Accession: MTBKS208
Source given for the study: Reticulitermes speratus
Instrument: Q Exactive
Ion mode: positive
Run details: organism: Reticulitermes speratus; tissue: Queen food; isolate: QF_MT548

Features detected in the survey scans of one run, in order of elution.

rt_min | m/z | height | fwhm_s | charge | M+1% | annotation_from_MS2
29.54 | 268.855 | 1.4e5 | 11 | - | - |
29.88 | 360.991 | 1.8e5 | 8 | - | - |
29.88 | 268.855 | 1.5e5 | 8 | - | - |
29.91 | 354.373 | 1.6e5 | 9 | 1 | 27 |
29.91 | 704.523 | 1.6e5 | 13 | 1 | 37 | PC 30:1, C38H74NO8P [M+H]+
29.94 | 340.357 | 4.3e5 | 10 | 1 | 21 |
30.00 | 379.014 | 4.3e5 | 7 | - | - |
30.25 | 573.901 | 3.6e6 | 6 | 1 | 21 |
30.25 | 555.854 | 3.0e6 | 6 | 1 | 28 |
30.25 | 527.859 | 8.2e5 | 6 | 1 | 19 |
30.25 | 571.905 | 7.4e5 | 6 | 1 | 17 |
30.25 | 513.843 | 7.4e5 | 6 | - | - |
30.25 | 569.906 | 5.7e5 | 6 | 1 | 29 |
30.25 | 553.859 | 5.5e5 | 6 | - | - |
30.25 | 615.912 | 5.2e5 | 6 | 1 | 29 |
30.25 | 550.875 | 5.0e5 | 6 | - | - |
30.25 | 554.870 | 3.8e5 | 6 | - | - |
30.25 | 545.869 | 3.5e5 | 6 | - | - |
30.25 | 511.872 | 3.4e5 | 12 | - | - |
30.25 | 633.958 | 3.3e5 | 6 | - | - |
30.25 | 530.870 | 3.1e5 | 6 | - | - |
30.25 | 593.810 | 2.6e5 | 12 | - | - |
30.25 | 597.804 | 2.2e5 | 6 | 1 | 20 |
30.25 | 531.854 | 2.1e5 | 6 | - | - |
30.25 | 536.823 | 2.0e5 | 6 | - | - |
30.25 | 495.797 | 1.9e5 | 6 | - | - |
30.25 | 509.848 | 1.9e5 | 6 | - | - |
30.25 | 577.836 | 1.8e5 | 6 | 1 | 37 |
30.25 | 541.875 | 1.7e5 | 6 | - | - |
30.25 | 537.747 | 1.6e5 | 12 | - | - |
30.25 | 511.848 | 1.5e5 | 6 | - | - |
30.25 | 304.215 | 1.4e5 | 39 | - | - |
30.25 | 581.830 | 1.4e5 | 6 | - | - |
30.28 | 470.846 | 5.1e5 | 12 | - | - |
30.28 | 379.014 | 4.0e5 | 10 | - | - |
30.28 | 451.814 | 3.8e5 | 12 | - | - |
30.28 | 468.845 | 3.5e5 | 12 | - | - |
30.28 | 427.815 | 3.0e5 | 12 | - | - |
30.28 | 530.903 | 3.0e5 | 12 | - | - |
30.28 | 487.872 | 2.8e5 | 12 | - | - |
30.28 | 472.841 | 1.9e5 | 12 | - | - |
30.28 | 525.865 | 1.8e5 | 6 | - | - |
30.28 | 509.874 | 1.6e5 | 12 | - | - |
30.28 | 429.810 | 1.4e5 | 12 | - | - |
30.48 | 531.408 | 2.3e5 | 9 | 1 | 37 |
30.53 | 662.476 | 1.8e5 | 11 | 1 | 34 |
30.62 | 730.539 | 4.3e5 | 10 | 1 | 46 | PC 32:2, C40H76NO8P [M+H]+
30.73 | 379.014 | 3.8e5 | 6 | - | - |
30.73 | 378.978 | 2.3e5 | 6 | - | - |
30.93 | 480.550 | 5.0e5 | 14 | 1 | 41 |
31.14 | 756.555 | 1.4e5 | 13 | 1 | 41 |
31.17 | 878.576 | 4.4e5 | 11 | 1 | 54 | PI 36:3, C45H81O13P [M+NH4]+
31.17 | 899.505 | 1.4e5 | 11 | 1 | 49 |
31.20 | 522.150 | 2.0e5 | 11 | 1 | 54 |
31.23 | 701.560 | 1.1e6 | 9 | 1 | 42 | SM 34:2;O2, C39H77N2O6P [M+H]+
31.23 | 723.542 | 1.8e5 | 9 | 1 | 35 |
31.23 | 739.515 | 1.7e5 | 9 | 1 | 51 | C39H77KN2O6P+
31.27 | 688.492 | 1.8e5 | 9 | 1 | 33 |
31.32 | 573.901 | 4.2e6 | 10 | - | - |
31.32 | 379.014 | 6.2e5 | 6 | - | - |
31.32 | 378.978 | 2.7e5 | 10 | - | - |
31.32 | 304.215 | 1.5e5 | 10 | - | - |
31.67 | 354.373 | 1.4e5 | 10 | 1 | 20 |
31.69 | 368.389 | 2.3e5 | 10 | 1 | 31 |
31.75 | 643.518 | 2.4e5 | 10 | 1 | 40 |
31.78 | 782.570 | 5.0e5 | 10 | 1 | 52 |
31.91 | 445.306 | 1.4e5 | 10 | 1 | 30 |
32.08 | 732.554 | 4.5e5 | 11 | 1 | 48 |
32.08 | 706.539 | 2.3e5 | 10 | 1 | 44 | PC 30:0, C38H76NO8P [M+H]+
32.19 | 536.166 | 5.3e7 | 9 | 1 | 51 |
32.19 | 304.214 | 2.4e5 | 18 | - | - |
32.19 | 503.107 | 1.8e5 | 9 | 1 | 36 |
32.19 | 281.049 | 1.7e5 | 9 | 1 | 15 |
32.23 | 703.575 | 7.5e5 | 11 | 1 | 47 |
32.23 | 519.139 | 4.0e5 | 9 | 1 | 47 |
32.23 | 536.200 | 2.1e5 | 9 | 1 | 40 |
32.37 | 740.523 | 3.0e5 | 9 | 1 | 53 | PE 36:4, C41H74NO8P [M+H]+
32.43 | 732.555 | 2.3e6 | 10 | 1 | 47 |
32.43 | 770.510 | 2.2e5 | 10 | 1 | 42 |
32.43 | 754.536 | 2.0e5 | 10 | 1 | 30 |
32.64 | 690.507 | 6.0e5 | 9 | 1 | 40 |
32.71 | 645.534 | 1.6e5 | 13 | 1 | 45 |
32.77 | 880.592 | 3.6e5 | 11 | 1 | 56 | PI 36:2, C45H83O13P [M+NH4]+
32.83 | 396.383 | 1.4e5 | 10 | 1 | 28 |
33.01 | 690.507 | 1.0e6 | 10 | 1 | 42 |
33.01 | 712.489 | 1.7e5 | 12 | 1 | 41 |
33.05 | 728.463 | 2.1e5 | 10 | 1 | 36 |
33.08 | 368.389 | 2.2e6 | 11 | 1 | 26 |
33.11 | 758.570 | 2.9e6 | 12 | 1 | 48 |
33.11 | 796.526 | 3.2e5 | 12 | 1 | 48 |
33.11 | 780.552 | 2.3e5 | 12 | 1 | 57 |
33.15 | 746.570 | 4.7e5 | 16 | 1 | 43 |
33.22 | 508.582 | 2.4e6 | 12 | 1 | 37 |
33.40 | 379.014 | 4.3e5 | 8 | - | - |
33.40 | 378.978 | 2.3e5 | 12 | - | - |
33.48 | 784.586 | 7.7e6 | 12 | 1 | 52 |
33.48 | 822.542 | 8.0e5 | 12 | 1 | 49 |
33.48 | 806.568 | 5.8e5 | 12 | 1 | 50 |
33.57 | 382.404 | 2.4e5 | 7 | 1 | 28 |
33.57 | 746.570 | 2.2e5 | 12 | - | - |
